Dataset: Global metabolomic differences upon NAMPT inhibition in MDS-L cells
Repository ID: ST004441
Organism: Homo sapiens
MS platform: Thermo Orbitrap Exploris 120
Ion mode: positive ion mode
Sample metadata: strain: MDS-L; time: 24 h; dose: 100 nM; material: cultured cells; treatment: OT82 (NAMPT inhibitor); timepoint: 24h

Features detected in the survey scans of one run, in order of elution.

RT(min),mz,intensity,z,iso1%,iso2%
2.10,255.159,2.4e5,-,-,-
2.10,416.352,1.8e5,-,-,-
2.10,139.112,1.7e5,-,-,-
2.10,420.764,1.3e5,-,-,-
2.10,224.989,8.6e4,-,-,-
2.10,508.857,7.1e4,-,-,-
2.10,145.986,7.1e4,-,-,-
2.10,238.907,7.0e4,-,-,-
2.10,101.096,5.7e4,-,-,-
2.10,105.520,5.3e4,-,-,-
2.10,783.069,4.7e4,-,-,-
2.10,650.440,4.6e4,-,-,-
2.10,795.574,4.4e4,2,106,-
2.10,790.537,4.2e4,-,-,-
2.11,398.327,4.1e5,1,28,-
2.11,362.926,2.7e5,-,-,-
2.11,158.964,2.4e5,-,-,-
2.11,409.220,2.0e5,1,27,-
2.11,283.167,1.8e5,-,-,-
2.11,273.254,1.5e5,-,-,-
2.11,372.882,1.4e5,-,-,-
2.11,750.544,1.1e5,-,-,-
2.11,294.865,9.8e4,-,-,-
2.11,383.204,7.6e4,-,-,-
2.11,836.617,7.1e4,-,-,-
2.11,309.168,7.0e4,-,-,-
2.11,284.910,5.6e4,-,-,-
2.11,147.984,5.4e4,-,-,-
2.11,255.232,5.1e4,-,-,-
2.11,262.178,5.1e4,-,-,-
2.11,676.548,5.0e4,-,-,-
2.11,391.209,3.8e4,-,-,-
2.11,130.533,3.0e5,-,-,-
2.11,329.271,8.5e4,-,-,-
2.11,263.162,8.1e4,-,-,-
2.11,69.045,7.6e4,-,-,-
2.11,155.994,7.2e4,-,-,-
2.11,753.562,6.4e4,-,-,-
2.11,181.988,6.1e4,-,-,-
2.11,131.163,4.1e4,-,-,-
2.11,747.610,4.0e4,-,-,-
2.11,130.050,4.0e4,-,-,-
2.11,281.248,3.7e4,-,-,-
2.11,295.227,4.0e5,1,23,-
2.11,808.583,2.5e5,1,46,-
2.11,177.164,1.8e5,-,-,-
2.11,754.537,1.7e5,-,-,-
2.11,348.326,1.5e5,1,28,-
2.11,195.174,1.2e5,-,-,-
2.11,781.557,1.1e5,-,-,-
2.11,297.133,1.0e5,-,-,-
2.11,227.125,9.8e4,-,-,-
2.11,171.138,9.5e4,-,-,-
2.11,850.555,8.2e4,1,57,-
2.11,153.127,6.9e4,-,-,-
2.11,217.105,5.8e4,-,-,-
2.11,132.035,5.6e4,-,-,-
2.11,834.599,5.1e4,-,-,-
2.11,180.138,4.8e4,-,-,-
2.11,337.198,4.7e4,-,-,-
2.11,237.149,4.6e4,-,-,-
2.11,752.521,4.5e4,-,-,-
2.11,197.154,4.2e4,-,-,-
2.11,727.573,4.2e4,-,-,-
2.11,131.022,4.1e4,-,-,-
2.11,321.240,3.8e4,-,-,-
2.11,757.558,3.7e4,-,-,-
2.12,783.571,2.8e5,-,-,-
2.12,313.238,2.3e5,-,-,-
2.12,159.969,2.0e5,-,-,-
2.12,301.076,1.9e5,-,-,-
2.12,748.528,1.5e5,-,-,-
2.12,408.258,1.5e5,-,-,-
2.12,806.570,1.2e5,1,67,-
2.12,788.607,1.2e5,-,-,-
2.12,352.898,1.0e5,-,-,-
2.12,375.212,9.8e4,-,-,-
2.12,440.869,9.8e4,-,-,-
2.12,740.523,9.6e4,-,-,-
2.12,151.075,9.4e4,-,-,-
2.12,393.740,9.2e4,-,-,-
2.12,185.154,8.8e4,-,-,-
2.12,421.265,8.0e4,-,-,-
2.12,175.112,6.9e4,-,-,-
2.12,376.306,5.6e4,-,-,-
2.12,123.964,5.1e4,-,-,-
2.12,385.167,4.9e4,-,-,-
2.12,745.558,4.8e4,-,-,-
2.12,367.173,4.8e4,-,-,-
2.12,812.615,4.5e4,-,-,-
2.12,309.204,4.2e4,-,-,-
2.12,445.220,3.7e4,-,-,-
2.12,391.284,3.4e4,-,-,-
2.12,153.993,3.4e4,-,-,-
2.12,498.828,3.2e4,-,-,-
2.12,420.885,1.1e5,-,-,-
2.12,449.295,8.4e4,-,-,-
2.12,832.584,7.2e4,1,58,-
2.12,88.112,5.4e4,-,-,-
2.12,323.147,5.1e4,-,-,-
